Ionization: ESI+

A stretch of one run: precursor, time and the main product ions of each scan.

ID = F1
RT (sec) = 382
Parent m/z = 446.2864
ProductMz | Height
----- | -----
80.056 | 2
89.057 | 5
90.062 | 2
124.080 | 2
133.083 | 3
142.102 | 2
163.027 | 2
167.113 | 2
177.112 | 7
199.094 | 2
211.121 | 2
217.150 | 2
221.148 | 2
228.156 | 2
229.105 | 2
264.001 | 2
277.103 | 2
351.204 | 2
352.333 | 2
362.212 | 2
370.396 | 2
410.276 | 2
419.247 | 2
422.304 | 2
424.736 | 2
425.774 | 2
429.292 | 2
435.299 | 3
435.794 | 2
443.273 | 6
443.335 | 18
443.775 | 4
443.808 | 3
444.289 | 5
444.337 | 7
446.285 | 100
END

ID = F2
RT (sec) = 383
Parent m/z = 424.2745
ProductMz | Height
----- | -----
85.100 | 2
89.057 | 3
102.068 | 5
111.119 | 3
128.157 | 2
133.080 | 2
133.097 | 2
169.196 | 2
171.078 | 4
173.005 | 2
175.097 | 2
177.111 | 2
177.135 | 3
188.104 | 4
193.071 | 3
199.128 | 3
221.140 | 2
237.875 | 2
239.147 | 5
253.164 | 3
263.051 | 3
296.192 | 3
361.159 | 3
373.233 | 3
375.178 | 2
379.686 | 3
399.751 | 2
402.746 | 2
407.345 | 2
411.155 | 2
421.770 | 14
422.275 | 3
424.274 | 100
END

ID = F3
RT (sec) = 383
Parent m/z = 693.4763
ProductMz | Height
----- | -----
693.476 | 100
END

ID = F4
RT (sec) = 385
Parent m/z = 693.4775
ProductMz | Height
----- | -----
693.331 | 1
693.477 | 100
693.626 | 1
END

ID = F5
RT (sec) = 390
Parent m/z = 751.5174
ProductMz | Height
----- | -----
751.404 | 1
751.518 | 100
751.615 | 1
END

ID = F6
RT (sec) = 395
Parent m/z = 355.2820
ProductMz | Height
----- | -----
167.158 | 1
309.329 | 2
331.301 | 1
353.355 | 33
355.284 | 100
END

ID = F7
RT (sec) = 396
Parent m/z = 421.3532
ProductMz | Height
----- | -----
85.103 | 12
89.058 | 44
90.065 | 4
99.111 | 3
113.132 | 18
127.151 | 3
128.151 | 3
133.085 | 66
142.097 | 4
151.095 | 9
152.102 | 4
177.091 | 3
177.116 | 15
183.215 | 7
184.214 | 5
195.123 | 3
201.021 | 5
239.116 | 6
239.150 | 100
240.157 | 15
271.044 | 3
282.273 | 4
302.993 | 3
316.288 | 4
329.186 | 3
345.132 | 3
355.227 | 4
393.707 | 3
397.229 | 4
398.724 | 3
413.197 | 4
416.936 | 3
419.308 | 8
421.355 | 67
END

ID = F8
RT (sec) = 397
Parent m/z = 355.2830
ProductMz | Height
----- | -----
309.324 | 1
331.301 | 1
353.351 | 33
355.281 | 100
END

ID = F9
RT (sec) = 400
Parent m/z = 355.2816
ProductMz | Height
----- | -----
123.088 | 1
177.140 | 1
296.102 | 1
309.325 | 2
310.340 | 2
331.302 | 1
353.354 | 34
355.283 | 100
END

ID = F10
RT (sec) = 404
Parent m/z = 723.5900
ProductMz | Height
----- | -----
353.354 | 8
355.283 | 100
356.287 | 38
367.277 | 3
391.297 | 4
425.278 | 3
615.327 | 3
721.507 | 11
END

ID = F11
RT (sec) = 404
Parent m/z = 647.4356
ProductMz | Height
----- | -----
210.121 | 4
217.119 | 3
245.067 | 3
250.142 | 3
269.137 | 3
270.316 | 9
271.327 | 4
279.160 | 5
283.134 | 5
323.219 | 3
382.241 | 4
383.156 | 3
388.293 | 4
391.294 | 7
392.290 | 3
397.295 | 3
419.225 | 4
425.275 | 3
439.317 | 3
441.250 | 4
477.298 | 4
511.005 | 4
517.348 | 4
519.273 | 3
563.352 | 3
585.325 | 6
615.862 | 3
642.907 | 5
643.481 | 4
644.011 | 6
647.434 | 100
END

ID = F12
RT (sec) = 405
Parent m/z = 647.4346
ProductMz | Height
----- | -----
150.097 | 3
221.024 | 4
227.133 | 3
238.168 | 4
240.134 | 4
243.136 | 4
270.318 | 12
271.317 | 3
277.234 | 7
281.198 | 5
284.969 | 4
288.946 | 6
361.063 | 4
367.183 | 3
371.249 | 4
378.136 | 4
391.286 | 15
392.294 | 15
423.223 | 5
457.296 | 3
485.346 | 4
490.340 | 3
511.230 | 3
562.954 | 3
567.454 | 3
573.055 | 3
582.435 | 3
585.012 | 5
587.305 | 5
592.380 | 5
594.506 | 3
600.865 | 4
644.052 | 3
645.374 | 3
645.413 | 3
647.432 | 100
END

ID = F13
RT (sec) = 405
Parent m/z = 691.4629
ProductMz | Height
----- | -----
95.089 | 5
109.099 | 4
115.948 | 4
139.075 | 4
149.135 | 5
233.058 | 5
237.067 | 5
238.825 | 5
251.087 | 4
265.167 | 4
270.317 | 7
271.114 | 5
291.025 | 5
295.220 | 5
315.242 | 4
325.197 | 5
342.273 | 5
351.164 | 5
369.151 | 6
369.312 | 6
384.247 | 5
388.284 | 7
391.297 | 16
392.301 | 9
401.156 | 6
411.230 | 4
425.270 | 6
425.677 | 4
437.801 | 6
481.339 | 4
519.323 | 5
572.445 | 5
620.391 | 4
635.488 | 5
689.758 | 4
691.459 | 100
END

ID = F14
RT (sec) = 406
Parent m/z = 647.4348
ProductMz | Height
----- | -----
95.051 | 4
159.041 | 5
173.081 | 5
178.977 | 4
188.112 | 4
199.099 | 7
214.985 | 4
228.119 | 4
254.190 | 4
267.172 | 4
270.317 | 17
293.186 | 4
294.954 | 4
295.168 | 4
322.269 | 5
347.179 | 5
348.247 | 9
359.273 | 6
391.295 | 7
392.299 | 13
399.248 | 4
427.314 | 5
447.306 | 4
450.714 | 5
471.347 | 4
483.160 | 7
488.346 | 4
489.304 | 5
510.779 | 5
514.152 | 5
611.427 | 5
621.416 | 5
644.905 | 4
644.998 | 4
645.890 | 5
647.432 | 100
END

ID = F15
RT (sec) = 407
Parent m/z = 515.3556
ProductMz | Height
----- | -----
89.062 | 3
117.997 | 2
127.150 | 3
143.013 | 3
175.976 | 2
185.138 | 2
233.185 | 5
270.330 | 4
320.228 | 2
339.281 | 3
377.260 | 3
392.302 | 2
409.180 | 2
420.264 | 2
422.219 | 2
425.269 | 2
430.754 | 2
452.230 | 4
454.175 | 2
461.341 | 2
493.074 | 2
496.441 | 2
512.330 | 5
512.429 | 9
513.175 | 2
513.369 | 2
515.358 | 100
END

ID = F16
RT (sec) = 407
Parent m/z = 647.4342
ProductMz | Height
----- | -----
113.135 | 7
121.104 | 8
195.123 | 7
202.033 | 9
211.094 | 7
270.317 | 10
279.152 | 9
303.267 | 7
321.247 | 7
349.244 | 6
371.239 | 6
391.295 | 12
392.299 | 8
420.223 | 9
455.301 | 7
465.343 | 5
471.072 | 5
493.278 | 7
496.740 | 8
516.821 | 6
519.228 | 5
519.333 | 6
555.140 | 5
561.549 | 5
562.940 | 5
574.769 | 11
578.359 | 6
589.327 | 6
599.386 | 5
614.289 | 5
624.152 | 5
643.419 | 7
644.016 | 28
644.499 | 7
645.447 | 6
647.432 | 100
END

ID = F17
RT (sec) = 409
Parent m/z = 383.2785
ProductMz | Height
----- | -----
129.071 | 6
145.044 | 4
213.097 | 6
272.894 | 5
281.103 | 4
282.279 | 4
295.042 | 5
298.056 | 6
302.172 | 4
314.219 | 11
320.193 | 4
332.198 | 4
381.271 | 4
381.298 | 5
381.338 | 4
383.275 | 100
END

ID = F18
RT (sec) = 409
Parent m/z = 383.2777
ProductMz | Height
----- | -----
121.100 | 6
175.146 | 4
184.113 | 5
209.073 | 4
217.073 | 5
235.062 | 4
237.145 | 4
253.256 | 4
274.179 | 6
282.150 | 4
324.960 | 5
364.313 | 6
365.209 | 6
369.198 | 5
381.258 | 4
381.319 | 5
383.276 | 100
END

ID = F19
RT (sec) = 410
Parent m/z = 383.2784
ProductMz | Height
----- | -----
98.987 | 3
129.059 | 4
143.062 | 3
143.084 | 3
156.131 | 3
157.101 | 4
220.976 | 3
223.126 | 4
237.145 | 3
239.235 | 4
269.194 | 7
305.128 | 5
308.271 | 4
310.676 | 3
317.134 | 3
319.019 | 3
322.238 | 4
338.196 | 3
380.210 | 3
381.338 | 3
383.279 | 100
END

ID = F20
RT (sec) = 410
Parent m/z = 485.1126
ProductMz | Height
----- | -----
89.058 | 11
190.969 | 9
199.209 | 12
203.050 | 21
215.112 | 10
216.972 | 11
248.145 | 11
253.042 | 16
274.980 | 11
285.013 | 13
313.270 | 12
326.222 | 8
326.343 | 9
361.172 | 13
365.361 | 10
385.256 | 13
387.244 | 14
389.321 | 11
393.214 | 13
420.220 | 13
420.776 | 16
424.974 | 8
425.834 | 10
431.145 | 12
440.293 | 12
465.363 | 13
466.390 | 12
482.307 | 24
483.173 | 11
483.321 | 12
485.118 | 100
END

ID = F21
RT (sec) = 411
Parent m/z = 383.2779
ProductMz | Height
----- | -----
95.087 | 13
144.112 | 13
167.091 | 6
253.091 | 11
261.046 | 7
268.994 | 10
270.010 | 9
297.279 | 7
307.264 | 6
323.302 | 6
343.312 | 5
368.212 | 5
383.280 | 100
END

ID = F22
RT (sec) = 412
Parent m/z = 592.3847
ProductMz | Height
----- | -----
125.094 | 6
131.972 | 9
133.085 | 12
136.922 | 7
163.074 | 9
203.129 | 6
233.123 | 7
241.114 | 10
245.191 | 7
267.166 | 8
278.845 | 7
283.069 | 7
285.276 | 8
319.222 | 8
348.217 | 11
352.751 | 9
389.203 | 7
391.272 | 6
427.271 | 15
431.206 | 14
439.841 | 8
461.770 | 10
489.236 | 10
511.160 | 12
515.032 | 7
549.354 | 6
567.287 | 9
571.390 | 12
571.441 | 8
581.889 | 10
588.510 | 8
589.391 | 24
589.420 | 32
590.389 | 34
592.381 | 100
END

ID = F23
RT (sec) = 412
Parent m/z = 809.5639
ProductMz | Height
----- | -----
179.142 | 6
186.063 | 5
216.918 | 6
227.103 | 8
240.126 | 6
241.176 | 10
297.246 | 6
355.134 | 6
355.276 | 5
366.725 | 7
395.043 | 11
395.358 | 6
405.137 | 7
436.344 | 7
521.339 | 7
545.064 | 6
631.107 | 5
675.345 | 5
682.236 | 7
693.383 | 6
714.375 | 5
718.413 | 6
736.465 | 7
777.290 | 7
805.454 | 7
805.585 | 10
805.780 | 7
807.467 | 11
809.558 | 100
END

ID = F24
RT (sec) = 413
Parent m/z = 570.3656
ProductMz | Height
----- | -----
89.057 | 5
107.086 | 5
155.101 | 8
177.118 | 7
207.115 | 8
215.028 | 5
243.057 | 6
253.106 | 5
267.167 | 6
268.156 | 6
281.218 | 5
297.179 | 5
303.115 | 4
309.907 | 5
310.878 | 8
325.024 | 5
333.185 | 5
334.076 | 9
353.039 | 5
365.144 | 6
374.230 | 5
394.354 | 5
417.238 | 8
441.135 | 5
465.791 | 11
481.342 | 5
486.299 | 5
497.048 | 5
544.010 | 8
546.360 | 8
553.408 | 6
561.781 | 7
567.357 | 8
567.393 | 14
568.356 | 9
570.367 | 100
END

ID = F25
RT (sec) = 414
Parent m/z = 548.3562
ProductMz | Height
----- | -----
131.071 | 3
166.087 | 3
199.122 | 5
217.112 | 3
223.836 | 3
235.129 | 4
243.181 | 3
254.142 | 3
273.185 | 5
289.115 | 3
297.234 | 3
329.309 | 4
366.314 | 4
377.237 | 4
383.266 | 3
393.349 | 3
405.063 | 3
407.274 | 4
413.322 | 4
447.185 | 4
464.260 | 3
486.391 | 4
524.848 | 4
529.303 | 3
537.355 | 7
537.395 | 4
542.187 | 3
545.335 | 16
545.367 | 11
545.410 | 16
546.403 | 18
548.354 | 100
END

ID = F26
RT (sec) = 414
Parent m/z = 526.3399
ProductMz | Height
----- | -----
80.054 | 10
89.058 | 19
133.086 | 3
136.004 | 6
139.884 | 4
155.009 | 4
177.111 | 5
187.102 | 6
205.107 | 4
217.099 | 4
233.193 | 5
237.149 | 5
270.318 | 4
271.156 | 4
282.256 | 4
287.166 | 6
301.085 | 5
307.267 | 5
327.205 | 4
328.040 | 4
331.224 | 5
340.289 | 5
350.163 | 4
371.224 | 5
371.334 | 7
389.309 | 4
413.286 | 6
443.332 | 3
451.136 | 6
451.321 | 5
503.311 | 4
515.346 | 4
515.844 | 6
523.337 | 5
523.831 | 4
526.342 | 100
END

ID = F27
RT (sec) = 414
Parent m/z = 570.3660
ProductMz | Height
----- | -----
113.136 | 14
133.074 | 5
174.073 | 12
199.102 | 8
203.110 | 6
228.117 | 6
239.090 | 6
258.047 | 6
293.176 | 9
331.947 | 8
367.261 | 8
383.246 | 5
399.265 | 9
425.296 | 5
451.313 | 5
463.271 | 6
499.251 | 7
514.323 | 5
547.330 | 5
549.268 | 7
550.323 | 6
553.430 | 6
559.367 | 8
567.357 | 10
567.395 | 14
567.824 | 7
568.372 | 19
568.424 | 5
570.368 | 100
END

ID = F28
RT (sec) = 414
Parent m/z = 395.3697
ProductMz | Height
----- | -----
81.072 | 7
85.090 | 6
91.053 | 8
109.104 | 7
115.061 | 12
117.071 | 12
121.105 | 9
131.084 | 9
132.085 | 8
134.104 | 8
134.995 | 6
140.105 | 8
145.098 | 9
147.122 | 16
157.099 | 21
159.123 | 10
161.128 | 12
171.102 | 6
173.131 | 25
185.140 | 6
201.047 | 7
215.178 | 8
227.032 | 9
229.190 | 7
249.896 | 7
261.265 | 7
269.219 | 7
283.246 | 6
293.293 | 10
301.291 | 7
310.308 | 6
367.245 | 8
370.878 | 7
393.208 | 8
393.296 | 8
395.365 | 100
END

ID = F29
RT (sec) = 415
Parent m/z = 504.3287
ProductMz | Height
----- | -----
125.142 | 2
127.111 | 3
127.145 | 3
133.091 | 3
166.082 | 4
179.063 | 2
217.105 | 3
221.141 | 2
254.145 | 3
321.245 | 2
326.204 | 2
329.306 | 2
347.029 | 3
370.248 | 3
395.229 | 3
395.728 | 2
424.247 | 3
459.107 | 3
467.355 | 2
490.287 | 2
500.376 | 2
501.276 | 5
501.321 | 3
501.368 | 11
502.326 | 2
502.376 | 9
502.766 | 3
504.327 | 100
END

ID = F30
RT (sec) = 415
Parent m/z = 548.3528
ProductMz | Height
----- | -----
80.056 | 5
83.084 | 8
93.072 | 7
111.115 | 8
112.993 | 10
130.097 | 7
137.076 | 5
163.036 | 7
177.006 | 6
177.108 | 6
188.104 | 9
199.133 | 6
200.861 | 7
213.114 | 8
226.922 | 9
289.157 | 6
305.206 | 7
318.079 | 7
356.103 | 7
382.211 | 6
393.343 | 6
439.249 | 8
449.303 | 6
472.963 | 6
474.318 | 7
483.354 | 6
496.955 | 8
518.206 | 8
529.295 | 5
545.318 | 6
545.359 | 46
545.819 | 5
546.345 | 11
546.396 | 20
546.820 | 7
548.355 | 100
END
